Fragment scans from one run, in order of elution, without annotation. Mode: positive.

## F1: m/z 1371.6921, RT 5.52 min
700.3465 | 5.06
699.3455 | 14.77
698.3397 | 32.01
697.3412 | 100.00
696.1506 | 4.41
692.3759 | 5.47
673.3682 | 5.31
513.3096 | 4.65
351.2532 | 9.14
327.1187 | 5.31
309.1929 | 4.65
269.1355 | 4.65
231.2168 | 4.90
163.0672 | 4.33

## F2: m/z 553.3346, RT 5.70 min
553.3339 | 100.00
463.2955 | 7.29
391.2848 | 13.42
370.0487 | 6.87
343.1930 | 7.08
337.0998 | 11.59
320.0884 | 7.62
238.0398 | 6.65
231.8790 | 7.19
222.1636 | 6.98
209.0251 | 7.29
197.0760 | 7.62
177.1125 | 6.76
147.1224 | 7.62

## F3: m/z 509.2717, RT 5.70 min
509.2736 | 100.00
395.2815 | 9.99
392.2207 | 9.65
349.2310 | 10.31
327.1975 | 10.31
301.3170 | 11.82
293.2016 | 11.15
207.2099 | 19.14
190.0573 | 9.48
185.1160 | 9.65
173.1299 | 11.82
161.9925 | 11.32
149.1304 | 9.48
148.1174 | 10.82

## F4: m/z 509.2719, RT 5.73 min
509.2729 | 100.00
452.2256 | 14.84
321.1422 | 16.16
257.1880 | 29.47
229.1908 | 23.58
188.1549 | 14.42
177.1285 | 14.42
175.9980 | 14.62
147.1201 | 14.42
142.9500 | 14.84
135.0792 | 21.40
129.0842 | 14.84
128.0631 | 15.72
117.0727 | 14.84

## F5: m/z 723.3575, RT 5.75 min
723.3591 | 100.00
674.6895 | 13.75
403.2426 | 15.86
395.2710 | 18.40
387.2170 | 26.86
365.2154 | 17.33
362.1875 | 13.75
342.2716 | 15.22
338.1030 | 14.38
337.1096 | 20.30
295.1112 | 13.95
287.2420 | 15.01
259.1340 | 20.08
97.0304 | 14.59

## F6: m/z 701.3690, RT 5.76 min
699.3544 | 100.00
537.3056 | 15.88
390.2357 | 26.88
389.2292 | 37.48
387.2105 | 32.98
382.2623 | 24.84
363.2166 | 54.79
347.2158 | 19.56
337.1013 | 56.20
335.1743 | 23.22
268.2167 | 18.95
267.2071 | 26.27
183.1337 | 14.87
141.0551 | 15.27

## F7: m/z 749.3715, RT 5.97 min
749.3704 | 100.00
483.3130 | 13.65
433.2490 | 9.84
413.2306 | 16.60
389.2647 | 20.68
389.2263 | 10.27
383.2184 | 18.70
381.2639 | 9.70
381.2231 | 10.41
349.2731 | 50.78
345.2101 | 11.82
331.2587 | 21.24
120.0864 | 9.14
117.0561 | 9.28

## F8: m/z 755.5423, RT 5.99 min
447.3144 | 7.54
441.2585 | 7.94
429.2568 | 11.41
406.2808 | 7.43
405.2382 | 7.54
391.2422 | 7.74
390.2703 | 42.58
389.2662 | 100.00
387.2225 | 16.60
385.2028 | 7.33
365.1403 | 7.74
350.2785 | 12.93
345.1989 | 10.59
121.1037 | 7.33

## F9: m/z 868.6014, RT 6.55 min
550.3307 | 2.42
521.3311 | 2.74
520.3171 | 3.79
506.3435 | 8.11
505.3457 | 19.60
504.3420 | 100.00
504.1848 | 2.94
482.3631 | 9.60
478.7834 | 2.78
446.2716 | 8.27
445.2679 | 19.08
441.7028 | 3.59
104.1115 | 5.24
72.9272 | 2.30

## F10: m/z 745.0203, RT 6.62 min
506.3459 | 11.74
505.3435 | 35.06
504.3422 | 100.00
501.3399 | 15.97
496.4854 | 11.43
482.3608 | 17.83
445.2732 | 12.21
443.2455 | 10.96
417.2675 | 23.94
391.2472 | 11.11
385.3345 | 10.64
375.2907 | 12.99
228.2190 | 11.58
104.1087 | 47.41

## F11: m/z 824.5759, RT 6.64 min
520.3187 | 7.31
506.3539 | 7.97
505.3474 | 36.89
504.3433 | 100.00
461.2609 | 6.88
446.2782 | 10.15
445.2700 | 24.12
434.2433 | 8.51
377.2290 | 9.28
338.1974 | 7.10
159.1185 | 6.88
106.1213 | 8.40
104.1085 | 22.49
46.9865 | 8.08

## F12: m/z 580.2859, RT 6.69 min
481.3092 | 7.64
357.1696 | 7.11
355.2727 | 7.43
354.2697 | 29.71
353.2669 | 100.00
302.1437 | 11.68
301.1434 | 31.01
279.1635 | 11.15
249.0003 | 9.45
234.0393 | 6.69
230.9935 | 10.30
225.0768 | 7.01
211.1112 | 7.32
206.9841 | 7.96

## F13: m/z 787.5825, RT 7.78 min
785.4638 | 7.64
727.3651 | 7.46
485.3551 | 12.15
484.3493 | 51.12
483.3452 | 100.00
482.7448 | 6.60
482.3322 | 8.51
481.3275 | 30.57
465.3289 | 8.68
453.3250 | 7.90
349.2074 | 7.64
343.2182 | 9.11
328.2324 | 36.82
327.2305 | 65.62

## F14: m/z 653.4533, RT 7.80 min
476.2553 | 12.63
350.2186 | 23.79
349.2113 | 100.00
337.1544 | 13.20
337.1060 | 40.33
256.0903 | 11.90
241.1662 | 12.45
233.1432 | 12.27
213.1262 | 11.90
185.0810 | 11.90
181.1003 | 12.27
153.0693 | 13.20
119.0822 | 12.45
117.0756 | 13.01

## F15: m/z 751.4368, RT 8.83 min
749.4395 | 8.34
439.3377 | 8.09
437.3225 | 19.59
423.2304 | 8.85
409.3324 | 9.48
408.3332 | 9.86
338.1056 | 31.86
337.1079 | 100.00
300.8003 | 9.23
263.2043 | 8.59
206.9043 | 9.10
197.0792 | 12.39
179.0918 | 8.59
117.0692 | 8.47

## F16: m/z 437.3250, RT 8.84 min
437.3254 | 100.00
429.2998 | 11.58
419.3231 | 10.30
375.2138 | 9.56
334.1378 | 10.30
321.2491 | 10.48
271.1283 | 11.03
249.0582 | 9.38
210.0900 | 10.85
195.0971 | 9.74
147.0815 | 10.11
129.0751 | 11.03
105.0707 | 14.71
103.0923 | 11.95

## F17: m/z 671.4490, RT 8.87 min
671.4506 | 100.00
669.4329 | 92.58
668.4434 | 22.89
609.4086 | 16.49
559.4854 | 14.84
515.3576 | 18.97
289.1395 | 14.84
279.0774 | 14.22
261.1122 | 14.84
241.9047 | 14.43
227.1245 | 16.91
211.0449 | 13.82
199.0738 | 14.84
195.0112 | 14.64

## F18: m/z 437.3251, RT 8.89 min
437.3248 | 100.00
405.8524 | 4.17
363.2967 | 4.10
341.3092 | 3.78
339.3029 | 4.17
286.2625 | 3.84
242.2788 | 3.97
238.0769 | 4.30
225.2082 | 3.58
167.0947 | 3.97
158.0099 | 3.71
151.0373 | 3.97
129.0819 | 4.04
113.0013 | 6.06

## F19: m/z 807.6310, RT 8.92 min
803.4867 | 14.26
437.3274 | 100.00
407.3189 | 13.13
370.1596 | 13.81
367.2321 | 16.26
356.3058 | 14.48
303.8793 | 16.04
267.1626 | 14.26
221.1190 | 14.48
198.1379 | 13.37
175.0425 | 14.03
163.0771 | 17.15
136.0874 | 17.15
123.1156 | 12.92

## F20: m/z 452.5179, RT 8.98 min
452.5172 | 100.00
376.1459 | 11.20
350.1900 | 12.57
325.2730 | 11.99
322.3721 | 11.00
278.2242 | 13.76
261.1118 | 12.77
219.1283 | 11.59
209.1717 | 11.79
201.9784 | 14.34
175.1497 | 12.57
137.0979 | 13.95
135.0874 | 11.00
117.0720 | 11.59

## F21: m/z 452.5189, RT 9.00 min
452.5179 | 100.00
422.2077 | 13.88
353.1197 | 18.12
251.0444 | 13.65
241.1195 | 14.59
197.0821 | 14.36
195.0635 | 16.47
189.0500 | 14.59
169.0504 | 13.42
147.0789 | 14.82
137.0630 | 25.17
133.0665 | 13.88
91.0570 | 14.82
89.0631 | 14.82

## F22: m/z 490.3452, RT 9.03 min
473.3145 | 14.60
433.2830 | 13.27
419.2395 | 14.38
417.2568 | 38.72
362.1966 | 25.00
361.1968 | 100.00
306.1287 | 15.04
305.1310 | 25.66
253.1464 | 15.04
203.0901 | 13.72
197.1346 | 15.49
149.0575 | 13.05
147.0163 | 13.50
95.0840 | 13.94

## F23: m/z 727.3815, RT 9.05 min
465.3084 | 10.83
415.1833 | 10.06
369.7847 | 9.13
366.9920 | 10.68
338.1082 | 18.26
337.1045 | 100.00
319.1607 | 9.44
300.1380 | 15.01
186.0719 | 10.68
167.0842 | 9.44
149.0963 | 10.22
138.0678 | 11.15
129.0591 | 10.53
96.9252 | 11.61

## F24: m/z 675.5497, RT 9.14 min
672.4747 | 24.41
664.7813 | 10.77
617.3933 | 10.94
386.7015 | 14.31
365.1416 | 14.65
350.2752 | 23.23
349.2725 | 100.00
342.7754 | 11.11
337.1065 | 35.18
304.1706 | 11.45
286.1480 | 11.28
224.0849 | 11.28
203.1102 | 10.61
137.1306 | 10.44

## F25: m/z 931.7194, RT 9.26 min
732.6219 | 12.12
655.4718 | 9.77
569.3271 | 10.94
553.1842 | 10.10
531.1816 | 9.93
515.4030 | 10.10
507.2896 | 10.77
478.4447 | 9.93
478.3649 | 24.58
477.3546 | 100.00
350.9574 | 9.77
312.8435 | 11.28
227.1126 | 11.45
157.1243 | 11.79

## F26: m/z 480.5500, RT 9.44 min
480.5492 | 100.00
419.3451 | 6.90
377.2936 | 8.04
359.6640 | 6.48
337.1070 | 8.88
322.2041 | 7.00
263.2035 | 6.69
231.0985 | 7.53
221.1217 | 7.73
201.0865 | 6.48
184.0721 | 8.88
147.1198 | 6.69
131.0865 | 7.21
109.1050 | 7.31

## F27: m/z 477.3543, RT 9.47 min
477.3528 | 100.00
475.4178 | 48.80
475.3246 | 66.41
326.6510 | 48.00
254.9841 | 51.22
217.1289 | 51.22
187.1009 | 52.00
160.0829 | 60.79
159.0835 | 52.78
133.0665 | 48.80
119.0820 | 48.80
116.0624 | 48.80
112.0860 | 57.62
104.1403 | 61.62

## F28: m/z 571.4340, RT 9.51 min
571.4329 | 100.00
569.4230 | 14.90
497.4385 | 17.36
457.3300 | 20.19
435.3449 | 14.72
433.3333 | 13.59
353.1427 | 12.65
307.1177 | 14.53
211.0824 | 13.21
177.1127 | 12.83
167.1074 | 13.77
118.0843 | 12.83
95.0473 | 12.83
87.0525 | 12.65

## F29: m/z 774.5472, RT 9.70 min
774.5455 | 100.00
605.4537 | 7.36
595.4829 | 8.04
460.3393 | 10.53
459.3337 | 8.83
393.0083 | 7.14
368.1544 | 7.36
356.1331 | 7.48
269.1938 | 7.70
246.9511 | 7.36
231.1772 | 8.95
183.2115 | 8.38
124.0880 | 7.59
81.0360 | 7.48

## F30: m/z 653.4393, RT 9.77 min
568.3695 | 12.89
553.3773 | 12.50
464.4482 | 14.65
444.3015 | 13.48
389.2981 | 12.11
345.1427 | 13.67
341.3347 | 11.91
339.1146 | 17.38
337.1077 | 100.00
321.1890 | 14.65
260.2586 | 13.28
247.0674 | 12.89
198.8945 | 11.72
159.0789 | 12.50

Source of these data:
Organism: Porites
Acquired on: maXis
Study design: Coral (Porites) samples were collected to allow 3D visualization of the coral metabolome.
Material: coral tissue
Title: 3D Coral Metabolomics
MassIVE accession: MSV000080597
